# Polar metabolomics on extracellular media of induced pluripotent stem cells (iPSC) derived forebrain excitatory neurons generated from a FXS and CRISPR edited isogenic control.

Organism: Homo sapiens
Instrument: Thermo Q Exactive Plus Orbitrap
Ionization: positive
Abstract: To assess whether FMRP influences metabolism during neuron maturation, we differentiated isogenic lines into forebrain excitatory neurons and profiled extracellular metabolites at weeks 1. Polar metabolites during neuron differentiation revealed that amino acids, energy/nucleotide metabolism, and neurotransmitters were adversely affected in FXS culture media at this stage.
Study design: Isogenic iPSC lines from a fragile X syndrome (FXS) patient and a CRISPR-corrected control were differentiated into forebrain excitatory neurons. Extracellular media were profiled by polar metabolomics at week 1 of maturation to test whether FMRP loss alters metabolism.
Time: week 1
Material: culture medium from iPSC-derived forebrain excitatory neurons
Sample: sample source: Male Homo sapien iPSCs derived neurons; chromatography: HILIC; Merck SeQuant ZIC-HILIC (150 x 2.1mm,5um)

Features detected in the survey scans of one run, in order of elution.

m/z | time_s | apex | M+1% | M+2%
156.981 | 722 | 3.6e4 | - | -
94.046 | 722 | 3.1e4 | - | -
195.113 | 722 | 2.5e4 | - | -
184.133 | 722 | 2.4e4 | - | -
398.265 | 722 | 2.3e4 | - | -
107.049 | 722 | 1.8e4 | - | -
166.134 | 722 | 1.7e4 | - | -
124.041 | 724 | 1.5e5 | - | -
140.021 | 724 | 3.7e4 | - | -
139.098 | 724 | 2.5e4 | - | -
174.112 | 724 | 2.3e4 | - | -
123.007 | 724 | 2.2e4 | - | -
276.974 | 724 | 2.1e4 | - | -
123.081 | 724 | 2.1e4 | - | -
196.170 | 724 | 2.1e4 | - | -
167.093 | 724 | 2.0e4 | - | -
117.139 | 724 | 2.0e4 | - | -
202.922 | 725 | 1.0e5 | - | -
155.982 | 725 | 6.5e4 | - | -
142.052 | 725 | 3.7e4 | - | -
216.066 | 725 | 2.8e4 | - | -
220.925 | 726 | 5.9e4 | - | -
221.074 | 726 | 3.8e4 | - | -
238.898 | 726 | 3.3e4 | - | -
156.150 | 726 | 2.6e4 | - | -
173.992 | 726 | 2.2e4 | - | -
84.056 | 726 | 1.9e4 | - | -
97.085 | 726 | 1.9e4 | - | -
176.923 | 726 | 1.5e4 | - | -
118.082 | 728 | 8.4e4 | - | -
144.927 | 728 | 5.2e4 | - | -
164.107 | 728 | 2.4e4 | - | -
290.034 | 728 | 2.0e4 | - | -
154.053 | 728 | 1.9e4 | - | -
221.017 | 728 | 1.9e4 | - | -
201.973 | 729 | 7.5e4 | - | -
181.031 | 729 | 5.6e4 | - | -
236.897 | 729 | 2.9e4 | - | -
195.974 | 731 | 6.8e4 | - | -
220.040 | 731 | 4.7e4 | - | -
202.108 | 731 | 2.7e4 | - | -
186.149 | 731 | 2.6e4 | - | -
238.144 | 731 | 2.5e4 | - | -
236.073 | 731 | 2.4e4 | - | -
226.904 | 731 | 2.0e4 | - | -
171.157 | 731 | 1.8e4 | - | -
118.083 | 732 | 8.4e4 | - | -
146.165 | 732 | 4.2e4 | - | -
429.278 | 732 | 3.1e4 | - | -
135.077 | 732 | 2.8e4 | - | -
212.986 | 732 | 2.2e4 | - | -
113.060 | 732 | 1.8e4 | - | -
128.954 | 734 | 4.6e5 | - | -
186.912 | 734 | 4.4e4 | - | -
232.169 | 734 | 3.0e4 | - | -
199.041 | 734 | 2.6e4 | - | -
106.052 | 734 | 2.5e4 | - | -
118.099 | 735 | 3.2e4 | - | -
211.952 | 735 | 2.3e4 | - | -
134.081 | 735 | 2.0e4 | - | -
130.162 | 735 | 1.7e4 | - | -
175.131 | 735 | 1.7e4 | - | -
120.972 | 737 | 8.1e4 | - | -
286.237 | 737 | 2.9e4 | - | -
160.116 | 737 | 2.3e4 | - | -
95.061 | 738 | 4.3e5 | - | -
137.984 | 738 | 1.0e5 | - | -
186.944 | 738 | 1.0e5 | - | -
218.984 | 738 | 1.0e5 | - | -
197.008 | 738 | 7.6e4 | - | -
222.920 | 738 | 5.4e4 | - | -
208.170 | 738 | 3.4e4 | - | -
283.165 | 738 | 2.6e4 | - | -
168.946 | 738 | 2.6e4 | - | -
108.056 | 738 | 2.2e4 | - | -
108.081 | 738 | 2.1e4 | - | -
124.041 | 740 | 1.6e5 | - | -
212.033 | 740 | 2.9e4 | - | -
221.186 | 740 | 2.7e4 | - | -
194.940 | 740 | 2.4e4 | - | -
167.081 | 740 | 2.3e4 | - | -
261.088 | 740 | 2.2e4 | - | -
96.958 | 741 | 9.1e4 | - | -
274.057 | 741 | 3.6e4 | - | -
118.092 | 741 | 3.2e4 | - | -
105.074 | 741 | 2.3e4 | - | -
85.051 | 741 | 1.9e4 | - | -
74.117 | 741 | 1.8e4 | - | -
174.055 | 741 | 1.8e4 | - | -
234.918 | 742 | 3.6e4 | - | -
137.107 | 742 | 3.1e4 | - | -
224.114 | 742 | 2.7e4 | - | -
148.087 | 742 | 2.5e4 | - | -
162.929 | 744 | 7.7e4 | - | -
120.056 | 744 | 2.8e4 | - | -
291.068 | 744 | 2.2e4 | - | -
200.128 | 744 | 2.0e4 | - | -
141.051 | 745 | 2.3e5 | - | -
171.959 | 745 | 4.1e4 | - | -
173.129 | 745 | 3.4e4 | - | -
